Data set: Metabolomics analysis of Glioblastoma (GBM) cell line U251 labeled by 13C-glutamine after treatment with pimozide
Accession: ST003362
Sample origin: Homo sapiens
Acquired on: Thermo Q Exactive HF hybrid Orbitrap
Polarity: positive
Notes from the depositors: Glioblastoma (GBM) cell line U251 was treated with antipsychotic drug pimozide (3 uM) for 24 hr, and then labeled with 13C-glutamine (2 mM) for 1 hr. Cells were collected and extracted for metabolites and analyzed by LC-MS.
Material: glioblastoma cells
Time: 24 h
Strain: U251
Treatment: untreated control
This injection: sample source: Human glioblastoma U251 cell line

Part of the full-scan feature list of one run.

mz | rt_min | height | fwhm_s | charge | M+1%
74.096 | 1.53 | 8.3e5 | 4 | - | -
144.047 | 1.53 | 7.4e5 | 3 | - | -
174.033 | 1.53 | 6.9e5 | 1 | - | -
133.561 | 1.53 | 6.4e5 | 2 | - | -
144.065 | 1.53 | 6.2e5 | 2 | - | -
134.044 | 1.53 | 5.7e5 | 3 | - | -
126.022 | 1.53 | 4.9e5 | 6 | - | -
182.002 | 1.53 | 4.8e5 | 1 | - | -
223.063 | 1.53 | 4.8e5 | 1 | - | -
173.078 | 1.53 | 4.2e5 | 6 | - | -
198.980 | 1.53 | 3.7e5 | 1 | - | -
332.094 | 1.53 | 3.6e5 | 3 | - | -
96.009 | 1.53 | 3.4e5 | 1 | - | -
144.138 | 1.53 | 3.3e5 | 1 | - | -
158.154 | 1.53 | 3.2e5 | 2 | - | -
138.058 | 1.53 | 3.1e5 | 2 | - | -
176.037 | 1.53 | 3.0e5 | 2 | - | -
134.057 | 1.53 | 2.5e5 | 1 | - | -
106.068 | 1.53 | 2.5e5 | 3 | - | -
131.081 | 1.53 | 2.2e5 | 3 | - | -
83.037 | 1.53 | 1.9e5 | 1 | - | -
441.296 | 1.53 | 1.9e5 | 1 | - | -
150.067 | 1.53 | 1.8e5 | 2 | - | -
204.086 | 1.53 | 1.7e5 | 1 | - | -
98.060 | 1.53 | 1.7e5 | 2 | - | -
369.350 | 1.53 | 1.7e5 | 1 | - | -
180.100 | 1.53 | 1.5e5 | 1 | - | -
90.055 | 1.54 | 1.1e6 | 5 | - | -
88.058 | 1.54 | 1.1e6 | 6 | - | -
151.070 | 1.54 | 6.7e5 | 4 | - | -
147.076 | 1.54 | 4.2e5 | 5 | - | -
204.988 | 1.54 | 2.9e5 | 1 | - | -
151.089 | 1.54 | 2.2e5 | 5 | - | -
148.003 | 1.54 | 1.8e5 | 2 | - | -
263.087 | 1.54 | 1.6e5 | 1 | - | -
258.933 | 1.54 | 1.6e5 | 1 | - | -
64.016 | 1.54 | 8.6e5 | 4 | - | -
148.112 | 1.54 | 4.5e5 | 6 | - | -
186.019 | 1.54 | 3.6e5 | 1 | - | -
210.098 | 1.54 | 2.0e5 | 1 | - | -
145.122 | 1.54 | 2.0e5 | 1 | - | -
71.029 | 1.54 | 2.0e5 | 2 | - | -
154.058 | 1.54 | 2.0e5 | 2 | - | -
413.954 | 1.54 | 1.8e5 | 1 | - | -
122.027 | 1.54 | 1.8e5 | 2 | - | -
292.102 | 1.54 | 1.6e5 | 2 | - | -
210.006 | 1.54 | 1.5e5 | 2 | - | -
174.075 | 1.54 | 7.5e5 | 6 | - | -
76.039 | 1.54 | 6.2e5 | 5 | - | -
193.120 | 1.54 | 6.0e5 | 2 | - | -
215.016 | 1.54 | 1.9e5 | 1 | - | -
192.097 | 1.54 | 1.9e5 | 1 | - | -
104.992 | 1.54 | 1.7e5 | 3 | - | -
134.027 | 1.54 | 7.9e5 | 4 | - | -
91.542 | 1.54 | 2.4e5 | 3 | - | -
148.096 | 1.55 | 4.1e5 | 2 | - | -
362.014 | 1.55 | 3.4e5 | 1 | - | -
119.080 | 1.55 | 2.7e5 | 3 | - | -
208.001 | 1.55 | 2.4e5 | 1 | - | -
236.998 | 1.55 | 2.3e5 | 1 | - | -
83.536 | 1.55 | 2.1e5 | 2 | - | -
74.078 | 1.55 | 1.9e5 | 2 | - | -
147.121 | 1.55 | 1.9e5 | 3 | - | -
97.065 | 1.55 | 1.6e5 | 5 | - | -
529.984 | 1.55 | 8.0e5 | 6 | 1 | 18
357.249 | 1.55 | 5.6e5 | 4 | 1 | 23
608.088 | 1.55 | 4.1e5 | 4 | 1 | 18
276.155 | 1.55 | 3.6e5 | 1 | - | -
630.068 | 1.55 | 3.2e5 | 3 | - | -
425.980 | 1.55 | 2.1e5 | 1 | - | -
88.021 | 1.55 | 1.7e5 | 1 | - | -
591.980 | 1.55 | 1.6e5 | 1 | - | -
344.003 | 1.55 | 1.6e5 | 1 | - | -
142.035 | 1.55 | 1.6e5 | 5 | - | -
173.071 | 1.55 | 7.8e5 | 2 | - | -
310.113 | 1.55 | 5.0e5 | 4 | 1 | 22
350.011 | 1.55 | 4.8e5 | 1 | - | -
137.071 | 1.55 | 3.4e5 | 6 | - | -
185.116 | 1.55 | 2.3e5 | 2 | - | -
217.118 | 1.55 | 6.8e5 | 1 | - | -
440.096 | 1.55 | 4.4e5 | 1 | 1 | 11
261.994 | 1.56 | 1.8e5 | 1 | - | -
156.076 | 1.56 | 6.6e5 | 6 | - | -
246.108 | 1.56 | 1.9e5 | 1 | - | -
288.228 | 1.56 | 1.5e5 | 2 | - | -
134.081 | 1.56 | 2.2e5 | 5 | - | -
172.120 | 1.56 | 3.8e5 | 3 | 2 | 18
108.055 | 1.56 | 3.5e5 | 1 | - | -
147.113 | 1.56 | 2.4e5 | 5 | - | -
132.115 | 1.56 | 2.4e5 | 1 | - | -
357.045 | 1.56 | 7.4e5 | 1 | - | -
234.997 | 1.56 | 6.8e5 | 1 | - | -
493.982 | 1.56 | 5.8e5 | 2 | - | -
153.099 | 1.56 | 4.4e5 | 1 | - | -
487.974 | 1.56 | 2.2e5 | 1 | - | -
415.003 | 1.56 | 1.6e5 | 1 | - | -
72.044 | 1.56 | 1.5e5 | 1 | - | -
175.119 | 1.57 | 6.0e5 | 5 | - | -
301.113 | 1.57 | 4.4e5 | 1 | - | -
465.992 | 1.57 | 3.0e5 | 2 | - | -
240.109 | 1.57 | 2.6e5 | 1 | - | -
235.092 | 1.57 | 2.5e5 | 1 | - | -
156.138 | 1.57 | 7.3e5 | 6 | - | -
137.597 | 1.57 | 2.8e5 | 1 | - | -
159.065 | 1.57 | 1.5e5 | 2 | - | -
274.187 | 1.57 | 9.3e5 | 1 | 1 | 15
179.128 | 1.57 | 9.2e5 | 5 | 2 | 18
194.117 | 1.57 | 7.0e5 | 6 | 1 | 20
343.233 | 1.57 | 4.7e5 | 3 | - | -
104.070 | 1.57 | 2.5e5 | 6 | - | -
143.081 | 1.57 | 1.7e5 | 1 | - | -
142.948 | 1.57 | 1.1e6 | 6 | - | -
82.945 | 1.57 | 8.3e5 | 6 | - | -
251.185 | 1.57 | 3.7e5 | 5 | - | -
280.263 | 1.57 | 2.9e5 | 3 | - | -
125.071 | 1.57 | 2.7e5 | 5 | - | -
509.005 | 1.57 | 2.0e5 | 6 | 1 | 27
148.656 | 1.57 | 1.7e5 | 2 | - | -
151.096 | 1.57 | 1.6e5 | 4 | - | -
191.164 | 1.58 | 3.4e5 | 5 | - | -
202.070 | 1.58 | 2.8e5 | 2 | - | -
197.041 | 1.58 | 2.0e5 | 4 | - | -
180.088 | 1.58 | 1.7e5 | 1 | - | -
341.002 | 1.58 | 1.7e5 | 4 | - | -
311.145 | 1.58 | 4.6e5 | 1 | - | -
320.108 | 1.58 | 4.3e5 | 1 | - | -
328.111 | 1.58 | 3.1e5 | 1 | - | -
410.200 | 1.58 | 3.0e5 | 2 | 2 | 42
146.044 | 1.58 | 2.1e5 | 1 | - | -
473.118 | 1.58 | 3.5e5 | 1 | 1 | 21
96.922 | 1.59 | 3.6e5 | 6 | - | -
94.065 | 1.59 | 2.8e5 | 4 | - | -
148.042 | 1.59 | 2.7e5 | 1 | - | -
152.128 | 1.59 | 2.4e5 | 2 | - | -
61.040 | 1.59 | 1.9e5 | 4 | - | -
89.059 | 1.59 | 1.8e5 | 2 | - | -
164.930 | 1.59 | 6.1e5 | 5 | - | -
196.057 | 1.59 | 2.8e5 | 5 | - | -
378.113 | 1.59 | 2.6e5 | 1 | - | -
99.055 | 1.59 | 2.2e5 | 4 | - | -
138.906 | 1.59 | 1.9e5 | 4 | - | -
172.133 | 1.59 | 1.7e5 | 3 | - | -
278.247 | 1.59 | 3.2e5 | 3 | - | -
567.960 | 1.59 | 2.5e5 | 6 | - | -
362.984 | 1.59 | 1.5e5 | 3 | - | -
263.061 | 1.59 | 2.0e5 | 1 | - | -
216.922 | 1.59 | 1.9e5 | 3 | - | -
241.079 | 1.60 | 7.5e5 | 1 | - | -
171.062 | 1.60 | 2.0e5 | 2 | - | -
254.136 | 1.60 | 2.2e5 | 2 | - | -
333.176 | 1.60 | 4.6e5 | 1 | 1 | 17
551.968 | 1.60 | 2.5e5 | 6 | - | -
158.964 | 1.60 | 1.8e5 | 3 | - | -
92.037 | 1.60 | 1.7e5 | 3 | - | -
69.045 | 1.60 | 4.2e5 | 6 | - | -
98.096 | 1.60 | 3.4e5 | 2 | - | -
363.186 | 1.60 | 3.1e5 | 1 | - | -
165.113 | 1.61 | 7.7e5 | 2 | - | -
86.060 | 1.61 | 3.4e5 | 5 | - | -
116.107 | 1.61 | 3.3e5 | 2 | - | -
88.075 | 1.61 | 2.7e5 | 4 | - | -
175.053 | 1.61 | 2.5e5 | 2 | - | -
232.154 | 1.61 | 2.4e5 | 2 | - | -
236.111 | 1.61 | 1.7e5 | 2 | - | -
249.107 | 1.61 | 1.0e6 | 1 | 1 | 11
254.124 | 1.61 | 5.9e5 | 1 | - | -
278.694 | 1.61 | 4.4e5 | 2 | - | -
203.113 | 1.61 | 2.2e5 | 1 | - | -
204.170 | 1.61 | 1.9e5 | 1 | - | -
102.127 | 1.61 | 3.9e5 | 6 | - | -
271.089 | 1.61 | 2.5e5 | 1 | - | -
307.940 | 1.61 | 1.9e5 | 1 | - | -
560.077 | 1.61 | 1.6e5 | 2 | - | -
170.042 | 1.61 | 1.1e6 | 1 | - | -
170.117 | 1.61 | 9.6e5 | 1 | 1 | 12
249.982 | 1.61 | 6.1e5 | 1 | - | -
532.187 | 1.61 | 4.4e5 | 1 | - | -
207.998 | 1.61 | 3.7e5 | 1 | - | -
77.405 | 1.61 | 3.6e5 | 1 | - | -
77.161 | 1.61 | 2.5e5 | 1 | - | -
339.076 | 1.61 | 2.3e5 | 1 | - | -
251.980 | 1.61 | 2.1e5 | 1 | - | -
260.011 | 1.61 | 1.5e5 | 1 | - | -
156.070 | 1.61 | 8.0e5 | 1 | - | -
169.085 | 1.61 | 2.4e5 | 4 | - | -
311.982 | 1.61 | 1.9e5 | 1 | - | -
96.044 | 1.62 | 1.2e6 | 2 | - | -
140.053 | 1.62 | 5.5e5 | 1 | - | -
122.096 | 1.62 | 5.4e5 | 6 | - | -
200.089 | 1.62 | 5.2e5 | 1 | - | -
60.081 | 1.62 | 4.8e5 | 4 | - | -
292.134 | 1.62 | 4.7e5 | 1 | - | -
77.406 | 1.62 | 3.2e5 | 1 | - | -
77.163 | 1.62 | 3.1e5 | 1 | - | -
628.062 | 1.62 | 2.6e5 | 2 | - | -
97.039 | 1.62 | 2.2e5 | 4 | - | -
293.140 | 1.62 | 1.9e5 | 1 | - | -
139.045 | 1.62 | 1.7e5 | 1 | - | -
545.980 | 1.62 | 8.1e5 | 6 | - | -
178.107 | 1.62 | 6.1e5 | 2 | - | -
